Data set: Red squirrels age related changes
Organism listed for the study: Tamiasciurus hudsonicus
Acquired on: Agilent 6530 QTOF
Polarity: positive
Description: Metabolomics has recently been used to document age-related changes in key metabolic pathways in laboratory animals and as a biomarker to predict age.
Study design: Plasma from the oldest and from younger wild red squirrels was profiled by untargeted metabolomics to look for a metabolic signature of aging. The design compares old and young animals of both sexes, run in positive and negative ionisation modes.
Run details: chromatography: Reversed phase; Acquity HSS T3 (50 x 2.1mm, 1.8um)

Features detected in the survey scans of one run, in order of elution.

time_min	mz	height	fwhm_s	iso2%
25.35	685.556	5.0e3	4	-
25.35	893.729	4.8e3	5	52
25.35	901.741	4.6e3	4	54
25.35	709.555	4.6e3	5	30
25.35	917.721	4.3e3	5	-
25.35	921.750	3.8e3	6	42
25.35	927.740	3.2e3	5	-
25.36	893.720	5.0e3	6	-
25.36	824.608	4.1e3	7	-
25.36	603.300	3.6e3	6	-
25.37	798.601	1.3e4	2	-
25.37	663.497	1.0e4	4	17
25.37	800.594	3.6e3	7	-
25.37	822.606	3.6e3	9	-
25.37	407.758	3.4e3	4	-
25.38	563.464	5.1e3	5	-
25.39	892.558	5.2e3	5	48
25.39	902.579	3.3e3	10	-
25.40	392.779	5.7e3	6	-
25.40	799.081	3.1e3	6	-
25.42	831.588	1.1e4	6	-
25.42	434.771	5.7e3	6	-
25.42	841.073	4.1e3	5	-
25.42	447.281	3.3e3	6	-
25.43	506.362	1.1e4	7	-
25.43	363.184	5.9e3	7	41
25.43	805.095	4.5e3	7	-
25.43	833.085	3.8e3	6	-
25.43	896.571	3.3e3	4	-
25.44	798.627	6.7e3	4	-
25.44	433.774	3.1e3	5	-
25.45	843.587	3.4e3	5	-
25.45	823.599	3.4e3	9	-
25.46	858.600	2.1e4	6	-
25.46	437.785	3.8e3	7	-
25.48	416.780	3.1e3	7	-
25.49	399.296	1.1e4	9	-
25.51	395.757	8.3e3	5	-
25.51	854.558	3.8e3	7	-
25.53	685.439	1.4e4	5	14
25.53	663.463	7.9e3	5	16
25.53	824.616	6.4e3	5	-
25.53	736.545	5.3e3	5	-
25.53	846.607	5.0e3	10	-
25.53	400.778	4.0e3	6	-
25.53	708.515	3.8e3	5	-
25.54	821.622	8.9e3	12	-
25.54	685.544	4.8e3	4	-
25.54	847.598	3.2e3	6	-
25.55	842.602	1.1e4	10	-
25.56	830.643	5.3e3	6	-
25.56	792.590	2.3e4	6	-
25.56	758.582	4.6e3	5	-
25.58	537.397	4.8e3	4	-
25.58	780.565	4.1e3	15	-
25.58	672.578	3.4e3	10	-
25.59	750.543	1.3e4	5	-
25.59	182.970	5.2e3	21	-
25.59	862.622	3.7e3	8	-
25.59	383.758	3.1e3	5	-
25.60	800.614	1.4e4	7	-
25.61	905.757	1.1e4	9	-
25.61	671.574	7.4e3	10	-
25.61	413.285	3.9e3	4	-
25.61	603.303	3.4e3	11	-
25.61	822.624	2.2e4	7	-
25.61	695.575	1.0e4	10	22
25.61	669.560	5.9e3	10	-
25.61	917.724	5.2e3	9	45
25.61	839.639	4.2e3	5	-
25.61	880.732	3.7e3	10	-
25.61	933.754	3.2e3	11	60
25.61	806.580	3.1e3	12	-
25.62	844.618	1.3e4	6	-
25.62	929.759	5.8e3	9	50
25.62	879.740	5.4e3	9	57
25.62	709.553	4.1e3	7	27
25.62	687.566	3.7e3	10	-
25.63	906.760	7.0e3	9	-
25.63	549.489	6.9e3	4	-
25.63	927.742	4.0e3	9	-
25.63	853.723	3.9e3	9	-
25.64	893.724	1.0e4	8	38
25.64	685.555	5.7e3	6	-
25.64	901.731	5.7e3	8	-
25.65	833.616	3.1e3	5	-
25.66	605.315	7.3e3	6	-
25.66	846.627	3.9e3	8	-
25.66	778.575	8.3e3	5	-
25.66	426.777	4.6e3	6	-
25.67	417.788	1.2e4	6	-
25.67	880.574	6.1e3	12	35
25.68	869.589	3.4e3	10	-
25.70	810.109	6.1e3	6	-
25.70	814.608	5.0e3	4	-
25.70	815.100	4.2e3	5	-
25.71	412.304	1.9e4	11	-
25.71	421.289	6.8e3	7	-
25.71	754.575	5.2e3	6	-
25.71	815.091	3.7e3	8	-
